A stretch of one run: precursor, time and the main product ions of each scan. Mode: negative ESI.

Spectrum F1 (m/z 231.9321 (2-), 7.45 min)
218.9236 | 7%
218.6883 | 10%
218.6612 | 12%
187.9418 | 67%
186.9338 | 51%
175.9414 | 100%
168.0706 | 5%
159.8598 | 10%
159.0426 | 4%
157.9306 | 13%
147.9462 | 9%
144.9226 | 21%
143.9515 | 50%
142.9433 | 31%
129.9356 | 31%
128.9278 | 5%
127.8694 | 32%
116.9276 | 54%
115.9199 | 57%
113.9408 | 10%
100.9327 | 42%
99.9249 | 98%
86.9538 | 4%
86.4981 | 4%
85.9455 | 10%
84.9376 | 22%
60.5844 | 7%

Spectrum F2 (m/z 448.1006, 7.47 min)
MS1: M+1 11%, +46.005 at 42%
448.1013 | 39%
411.1358 | 2%
164.8357 | 100%
162.8388 | 8%

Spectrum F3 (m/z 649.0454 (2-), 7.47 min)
682.0410 | 1%
681.0452 | 15%
649.0463 | 100%
629.0418 | 4%
609.0306 | 1%
605.5558 | 1%
599.0517 | 1%
589.0090 | 1%
580.0481 | 2%
541.0215 | 1%
521.0181 | 1%
436.0287 | 1%
435.0909 | 1%
435.0232 | 12%
434.0239 | 1%
398.7566 | 1%
387.0208 | 1%
367.0146 | 1%
301.7103 | 1%
215.0773 | 6%
215.0521 | 1%
182.9056 | 1%

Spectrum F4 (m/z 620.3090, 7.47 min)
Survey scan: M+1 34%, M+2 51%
620.3083 | 100%
575.5457 | 4%
505.2332 | 20%
492.8241 | 4%
463.1844 | 14%
443.8596 | 4%
421.1390 | 14%
419.4123 | 4%
379.0915 | 16%
337.0466 | 13%
294.9986 | 11%
252.9504 | 7%
215.7733 | 47%
210.9018 | 38%
197.8944 | 22%
162.0068 | 4%
157.8627 | 5%
153.9035 | 7%
147.0889 | 4%
141.8679 | 14%
134.9694 | 4%
125.8725 | 22%
90.9889 | 3%
59.9235 | 4%

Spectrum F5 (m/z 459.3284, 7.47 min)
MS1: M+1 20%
459.3277 | 100%
438.9904 | 2%
428.1562 | 3%
427.1550 | 13%
246.0947 | 2%
245.0909 | 51%
238.0922 | 1%
222.8508 | 2%
220.9718 | 1%
219.0205 | 1%
215.7737 | 9%
215.7473 | 4%
191.1066 | 2%
173.8201 | 1%
162.8378 | 2%
160.8923 | 8%
107.8520 | 1%
95.0739 | 1%

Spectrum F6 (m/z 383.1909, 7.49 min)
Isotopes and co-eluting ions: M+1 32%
383.1899 | 94%
371.1890 | 4%
362.9926 | 4%
342.9792 | 5%
339.2020 | 4%
337.3479 | 16%
322.9936 | 3%
321.3157 | 3%
314.9846 | 3%
275.0931 | 2%
219.0016 | 6%
218.9756 | 6%
164.9162 | 2%
139.8668 | 2%
116.9277 | 100%
115.9203 | 20%
100.9327 | 16%
99.9249 | 44%
84.9374 | 8%
83.0491 | 5%
73.0282 | 3%

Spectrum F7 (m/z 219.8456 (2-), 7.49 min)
219.8455 | 100%
215.1820 | 3%
202.8870 | 1%
201.8810 | 1%
201.8349 | 3%
184.8762 | 1%
160.8416 | 27%
159.8944 | 1%
129.8667 | 1%
125.8724 | 1%

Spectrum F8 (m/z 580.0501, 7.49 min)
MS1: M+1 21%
580.0500 | 100%
560.0445 | 2%
559.0361 | 2%
491.0475 | 2%
367.0367 | 8%
314.1219 | 1%
218.1408 | 2%
218.1154 | 2%
91.0437 | 1%

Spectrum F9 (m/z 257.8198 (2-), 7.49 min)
257.8188 | 2%
221.8425 | 100%
219.8455 | 44%
215.5979 | 4%

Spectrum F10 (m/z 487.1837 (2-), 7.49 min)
487.1843 | 63%
438.7047 | 4%
318.6484 | 4%
259.1067 | 100%
215.6037 | 20%
215.5772 | 27%
194.7242 | 4%
173.0573 | 9%
160.8411 | 6%
86.2177 | 4%
85.0395 | 5%
82.4589 | 4%
76.6227 | 4%
74.9809 | 4%
73.0397 | 72%
60.7910 | 11%
52.0389 | 5%
50.4594 | 4%

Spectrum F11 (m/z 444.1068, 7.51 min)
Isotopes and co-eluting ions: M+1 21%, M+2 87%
444.1067 | 41%
409.1388 | 4%
160.8416 | 100%

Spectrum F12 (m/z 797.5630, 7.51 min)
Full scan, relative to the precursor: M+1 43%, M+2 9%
797.5643 | 50%
759.5632 | 5%
758.7125 | 5%
513.2891 | 8%
333.2449 | 6%
301.7077 | 6%
294.1953 | 4%
283.2645 | 100%
120.8382 | 4%

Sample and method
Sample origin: Danio rerio
MS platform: Thermo Q Exactive HF-X Orbitrap
Sample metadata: method: reversed phase C18, positive/negative switching, lipidomics; material: muscle; time: 4 weeks; genotype: wild type; chromatography: Reversed phase; ACQUITY UPLC BEH C18 (100 x 2.1mm,1.7um)
Study: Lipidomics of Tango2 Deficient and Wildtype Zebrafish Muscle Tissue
